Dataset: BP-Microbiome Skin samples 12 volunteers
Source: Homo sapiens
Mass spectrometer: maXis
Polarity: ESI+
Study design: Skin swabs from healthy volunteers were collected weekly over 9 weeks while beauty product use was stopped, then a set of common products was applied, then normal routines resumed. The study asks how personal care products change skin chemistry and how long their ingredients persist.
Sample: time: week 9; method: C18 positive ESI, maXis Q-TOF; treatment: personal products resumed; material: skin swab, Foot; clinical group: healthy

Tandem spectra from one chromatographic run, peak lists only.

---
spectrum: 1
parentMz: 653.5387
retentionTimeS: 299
productMz: [619.339,409.302,397.207,355.211,338.267,335.227,319.172,222.906,211.134,135.009]
height: [39.9,41.8,42.5,39.2,100.0,44.4,37.3,41.8,45.1,43.1]

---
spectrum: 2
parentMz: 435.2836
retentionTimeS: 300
productMz: [435.282,419.142,413.217,371.232,313.040,301.165,265.247,227.128,139.054,99.043]
height: [100.0,21.0,21.0,22.5,33.2,20.6,21.0,21.4,50.0,20.6]

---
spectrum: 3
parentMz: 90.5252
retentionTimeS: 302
productMz: [88.525,88.022,79.020]
height: [55.2,100.0,41.6]

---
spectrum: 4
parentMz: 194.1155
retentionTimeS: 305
productMz: [167.079,136.996,135.039,133.092]
height: [89.8,40.7,100.0,98.3]

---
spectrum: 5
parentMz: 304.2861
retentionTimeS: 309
productMz: [286.281,268.253,257.272,256.272,252.173,249.183,149.068,143.100,113.057,89.062]
height: [87.3,93.0,95.8,76.1,83.1,80.3,100.0,73.3,80.3,80.3]

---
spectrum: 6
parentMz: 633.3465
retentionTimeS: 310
productMz: [631.345,594.375,393.247,375.218,351.273,337.104,333.177,281.071,245.195,131.072]
height: [100.0,58.7,54.5,49.6,48.8,63.6,49.6,58.7,64.5,65.3]

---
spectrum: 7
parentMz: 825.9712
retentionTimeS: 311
productMz: [825.975,809.497,762.421,655.324,417.255,293.889,262.154,245.198,225.119,140.066]
height: [100.0,31.4,30.4,30.9,37.2,30.4,35.1,39.3,30.9,28.8]

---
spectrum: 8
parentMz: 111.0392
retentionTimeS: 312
productMz: [108.896,103.917,100.015,99.018,97.032,96.012,88.026,87.005,79.020]
height: [10.0,20.0,66.0,100.0,65.0,69.0,74.0,45.0,92.0]

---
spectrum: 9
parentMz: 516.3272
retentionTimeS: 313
productMz: [509.997,432.225,393.712,340.188,295.219,278.083,263.120,225.036,207.095,171.112]
height: [91.2,81.0,100.0,75.9,74.7,78.5,83.5,87.4,84.8,77.2]

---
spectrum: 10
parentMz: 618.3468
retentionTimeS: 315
productMz: [600.356,583.308,548.349,461.306,413.214,349.204,329.180,230.925,217.124,117.089]
height: [55.4,68.8,53.6,57.1,100.0,60.7,52.7,58.1,55.4,59.8]

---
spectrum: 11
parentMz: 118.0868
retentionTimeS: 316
productMz: [118.086,111.022]
height: [100.0,5.5]

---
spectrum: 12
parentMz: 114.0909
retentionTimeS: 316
productMz: [114.092,98.935]
height: [100.0,28.4]

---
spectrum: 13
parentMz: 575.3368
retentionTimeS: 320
productMz: [575.340,438.197,437.185,323.220,203.104,193.121,121.101,119.092,101.104,99.047]
height: [51.2,52.1,100.0,52.1,55.4,52.9,62.8,59.5,53.7,50.4]

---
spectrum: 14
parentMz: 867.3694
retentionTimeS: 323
productMz: [867.366,863.496,454.172,453.167,451.243,437.185,413.654,357.256,271.165,89.062]
height: [28.2,25.8,53.2,100.0,25.0,48.4,30.2,25.8,23.4,30.6]

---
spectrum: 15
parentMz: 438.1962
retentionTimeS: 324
productMz: [438.194,436.281,435.310,385.239,191.104,181.168,159.033,143.112,141.124,125.101]
height: [100.0,26.0,22.2,18.6,18.3,17.8,18.1,17.8,23.1,19.8]

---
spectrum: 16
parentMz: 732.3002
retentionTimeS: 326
productMz: [671.375,370.195,367.210,245.186,227.130,227.104,203.112,201.089,177.054,151.107]
height: [25.9,25.9,23.7,25.2,26.7,24.4,26.3,25.6,100.0,24.8]

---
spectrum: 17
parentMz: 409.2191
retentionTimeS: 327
productMz: [409.217,333.199,281.248,261.170,228.082,209.123,165.063,112.116,98.116,95.050]
height: [100.0,48.9,43.2,48.2,38.1,39.6,43.9,43.9,39.6,38.8]

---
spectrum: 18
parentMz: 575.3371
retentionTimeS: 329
productMz: [537.294,495.264,469.312,417.239,410.067,293.214,179.108,152.078,121.098,88.106]
height: [100.0,81.9,86.1,90.3,95.8,84.7,83.3,93.1,79.2,94.4]

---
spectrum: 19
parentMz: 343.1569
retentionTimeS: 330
productMz: [324.350,309.300,308.294,195.102,189.123,163.082,151.080,147.145,125.095,96.059]
height: [37.0,100.0,46.8,38.7,34.1,37.0,34.7,33.0,35.8,35.3]

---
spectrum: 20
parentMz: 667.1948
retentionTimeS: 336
productMz: [665.340,501.785,355.177,354.082,353.081,339.283,319.159,238.757,189.093,125.095]
height: [17.7,14.6,15.6,26.0,100.0,15.8,14.6,15.3,14.6,15.8]

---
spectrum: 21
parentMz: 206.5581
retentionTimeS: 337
productMz: [197.009,195.066,195.046,192.015,178.998,154.133,125.986,106.040,105.038]
height: [31.6,43.6,44.4,30.8,78.6,44.4,35.0,66.7,100.0]

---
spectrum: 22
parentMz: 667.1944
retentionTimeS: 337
productMz: [651.377,633.340,491.308,417.280,353.084,337.110,273.153,227.126,213.164,111.039]
height: [33.3,19.2,21.2,24.6,100.0,31.6,19.9,19.2,21.2,18.2]

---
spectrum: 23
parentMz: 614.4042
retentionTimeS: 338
productMz: [481.326,403.280,337.100,301.292,300.322,300.290,283.283,282.280,171.903,157.106]
height: [20.3,22.0,18.1,29.2,19.2,43.2,25.6,100.0,23.1,23.1]

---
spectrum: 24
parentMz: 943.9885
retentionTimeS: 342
productMz: [943.997,940.563,771.257,556.086,511.130,339.159,324.171,305.097,284.029,233.117]
height: [100.0,41.5,42.8,36.7,42.2,38.1,42.8,46.3,44.2,36.1]

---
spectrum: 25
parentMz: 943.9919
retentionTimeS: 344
productMz: [944.001,888.566,813.813,749.234,684.330,530.157,379.257,359.220,263.166,225.075]
height: [100.0,24.9,30.9,25.8,25.3,27.2,29.0,29.0,29.0,24.9]

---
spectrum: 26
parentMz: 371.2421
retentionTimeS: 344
productMz: [343.873,333.239,329.191,328.156,270.040,255.234,241.085,171.101,131.068,111.087]
height: [57.2,71.4,95.6,54.9,53.8,100.0,53.8,73.6,57.2,60.4]

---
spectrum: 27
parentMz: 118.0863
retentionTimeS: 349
productMz: [118.086,75.166]
height: [100.0,28.4]

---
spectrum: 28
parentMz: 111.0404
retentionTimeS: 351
productMz: [103.016,102.033,99.014,97.028,79.020]
height: [10.5,21.1,100.0,71.0,44.7]

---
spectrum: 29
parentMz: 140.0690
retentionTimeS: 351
productMz: [140.071,120.985,102.972,96.079,84.961,82.025]
height: [69.0,100.0,59.5,38.9,32.5,52.4]

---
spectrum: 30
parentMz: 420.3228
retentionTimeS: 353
productMz: [420.323,385.235,362.237,267.151,259.147,207.187,156.077,137.096,137.059,115.115]
height: [100.0,63.6,62.6,74.8,60.6,60.6,66.7,61.6,60.6,62.6]

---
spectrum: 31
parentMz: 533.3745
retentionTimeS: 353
productMz: [531.363,515.314,508.495,464.266,455.306,401.171,369.197,277.216,246.164,171.113]
height: [100.0,45.3,37.2,42.6,40.6,46.6,49.3,35.1,42.6,48.0]

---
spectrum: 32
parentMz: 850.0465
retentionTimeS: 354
productMz: [833.926,808.007,664.363,584.385,581.338,395.276,372.981,315.165,175.983,175.069]
height: [29.3,100.0,26.0,27.9,29.8,25.1,27.4,27.9,34.4,28.8]

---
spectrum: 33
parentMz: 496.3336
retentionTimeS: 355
productMz: [496.334,442.298,419.293,383.224,330.989,281.212,201.939,185.079,184.075,144.113]
height: [44.4,28.3,31.1,35.5,28.3,28.3,57.8,28.3,100.0,30.0]

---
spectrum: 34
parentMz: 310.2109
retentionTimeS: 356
productMz: [291.202,264.202,207.138,194.127,193.221,193.124,151.075,123.117,99.081,81.069]
height: [11.0,9.8,10.8,14.3,9.1,100.0,10.5,11.3,10.0,8.5]

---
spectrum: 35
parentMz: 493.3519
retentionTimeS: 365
productMz: [375.261,224.014,188.099,184.074,177.116,159.118,139.072,133.108,104.106,89.060]
height: [57.1,48.4,49.2,57.1,54.8,47.6,48.4,65.1,100.0,61.9]

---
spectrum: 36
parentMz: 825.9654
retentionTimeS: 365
productMz: [825.954,822.473,728.607,524.301,461.272,411.146,383.274,275.164,263.908,210.915]
height: [100.0,38.2,45.2,41.4,43.3,43.9,39.5,38.2,65.6,46.5]

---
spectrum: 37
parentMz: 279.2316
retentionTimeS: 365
productMz: [279.234,245.180,224.169,209.155,163.110,121.107,96.089,95.083,84.082,81.071]
height: [100.0,29.2,24.3,27.0,31.5,26.6,27.3,44.6,25.1,28.1]

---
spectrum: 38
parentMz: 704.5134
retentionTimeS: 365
productMz: [704.522,699.568,607.391,365.134,361.227,175.153,175.111,163.077,133.092,123.115]
height: [66.2,31.1,35.5,100.0,28.4,28.4,28.4,31.6,26.7,33.8]

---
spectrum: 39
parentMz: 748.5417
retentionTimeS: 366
productMz: [748.542,564.192,439.838,425.314,335.249,229.224,203.138,181.114,177.113,90.074]
height: [100.0,35.4,37.4,33.5,34.8,38.0,36.1,35.4,62.6,35.4]

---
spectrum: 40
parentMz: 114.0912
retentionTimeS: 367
productMz: [114.091,96.078]
height: [100.0,23.0]

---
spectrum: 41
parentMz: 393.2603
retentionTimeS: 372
productMz: [393.260,377.199,375.318,374.164,313.216,297.238,293.214,287.200,181.157,145.098]
height: [100.0,49.0,20.0,20.4,20.4,63.9,20.8,22.7,21.2,23.1]

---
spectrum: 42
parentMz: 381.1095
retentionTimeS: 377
productMz: [381.110,379.246,357.214,295.196,263.076,241.193,231.194,173.130,101.060,89.066]
height: [100.0,57.3,56.3,53.6,43.6,49.1,52.7,48.2,40.9,65.5]

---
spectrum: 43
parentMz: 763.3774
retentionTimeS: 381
productMz: [423.240,422.236,421.310,421.233,418.959,366.137,365.136,321.144,287.130,200.095]
height: [7.4,29.6,5.6,100.0,7.2,9.6,13.3,11.2,5.5,6.2]

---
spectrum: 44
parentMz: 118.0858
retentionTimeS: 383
productMz: [118.087,102.053]
height: [100.0,14.4]

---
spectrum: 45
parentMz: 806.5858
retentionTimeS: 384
productMz: [806.588,803.526,551.305,461.303,267.138,237.224,174.123,133.084,117.090,113.061]
height: [89.3,59.5,35.1,39.9,39.3,36.3,33.9,100.0,36.3,38.1]

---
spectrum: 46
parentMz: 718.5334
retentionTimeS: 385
productMz: [718.535,492.300,426.348,421.211,418.235,378.244,243.164,243.117,207.141,199.143]
height: [100.0,53.7,30.5,31.1,29.5,40.5,30.0,29.5,38.4,30.0]

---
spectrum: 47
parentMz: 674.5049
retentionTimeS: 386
productMz: [674.499,657.478,447.181,365.139,245.117,243.126,171.104,155.176,133.088,91.054]
height: [100.0,35.6,22.0,36.3,21.7,23.0,25.6,22.7,32.7,23.3]

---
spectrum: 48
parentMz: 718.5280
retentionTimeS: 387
productMz: [718.536,477.904,448.304,437.369,365.143,247.207,233.208,191.143,139.077,87.022]
height: [100.0,30.5,31.5,38.5,40.1,28.9,30.5,28.9,32.1,44.4]

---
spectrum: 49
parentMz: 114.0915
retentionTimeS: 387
productMz: [114.091]
height: [100.0]

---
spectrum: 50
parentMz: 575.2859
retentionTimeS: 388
productMz: [575.287,540.326,539.307,357.229,265.162,205.103,177.110,175.069,162.139,127.151]
height: [100.0,63.9,60.6,40.6,47.1,40.0,46.5,49.7,41.9,43.2]

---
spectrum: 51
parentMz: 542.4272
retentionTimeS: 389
productMz: [542.428,539.237,525.410,404.111,399.236,189.109,155.091,149.144,134.096,133.087]
height: [100.0,32.0,49.0,26.1,28.6,26.1,28.2,28.2,28.2,50.2]

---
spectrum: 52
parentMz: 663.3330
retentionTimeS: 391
productMz: [663.340,661.416,659.422,624.456,544.388,543.384,503.331,265.103,216.062,99.039]
height: [100.0,11.4,15.8,14.8,13.5,26.4,11.6,11.6,15.4,14.3]

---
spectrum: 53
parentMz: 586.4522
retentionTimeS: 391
productMz: [586.451,446.164,401.167,308.164,227.130,193.141,185.142,177.110,133.092,125.097]
height: [100.0,29.5,33.0,30.5,34.5,33.0,35.0,33.5,42.5,29.5]

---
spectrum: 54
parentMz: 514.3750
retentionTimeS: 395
productMz: [508.347,506.381,505.855,302.229,243.154,242.197,199.123,178.112,99.115,89.060]
height: [33.5,33.5,100.0,35.2,41.5,33.0,39.2,33.0,34.7,36.9]

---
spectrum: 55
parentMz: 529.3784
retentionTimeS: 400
productMz: [529.378,521.371,520.869,428.257,385.256,379.710,177.114,155.101,133.086,89.058]
height: [84.6,71.3,64.6,87.2,46.7,41.5,69.2,73.8,100.0,83.6]

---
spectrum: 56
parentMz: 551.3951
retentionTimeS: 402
productMz: [548.392,385.461,379.260,339.259,293.201,232.132,208.141,155.099,134.092,89.059]
height: [48.9,54.2,50.4,48.9,48.1,51.9,48.1,51.9,63.1,100.0]

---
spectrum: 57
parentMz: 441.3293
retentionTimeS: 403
productMz: [433.307,432.824,340.212,313.743,261.202,257.243,177.113,133.085,117.092,89.060]
height: [72.9,52.7,100.0,38.3,49.4,44.0,78.2,51.4,47.3,51.9]

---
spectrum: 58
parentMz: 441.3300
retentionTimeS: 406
productMz: [433.357,432.820,318.218,301.272,265.172,228.175,188.102,177.110,133.084,89.059]
height: [67.9,73.2,64.3,100.0,69.6,66.1,68.8,75.0,79.4,89.3]

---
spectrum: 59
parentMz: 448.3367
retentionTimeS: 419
productMz: [446.336,351.699,349.224,348.718,340.208,295.240,209.111,188.104,145.105,117.092]
height: [59.5,55.0,61.8,51.9,100.0,62.6,51.9,77.9,64.1,84.7]

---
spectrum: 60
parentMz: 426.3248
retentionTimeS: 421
productMz: [419.300,418.811,365.231,283.202,219.135,219.097,177.113,166.090,141.162,115.089]
height: [87.9,89.1,85.5,100.0,78.3,79.5,79.5,78.3,75.9,75.9]
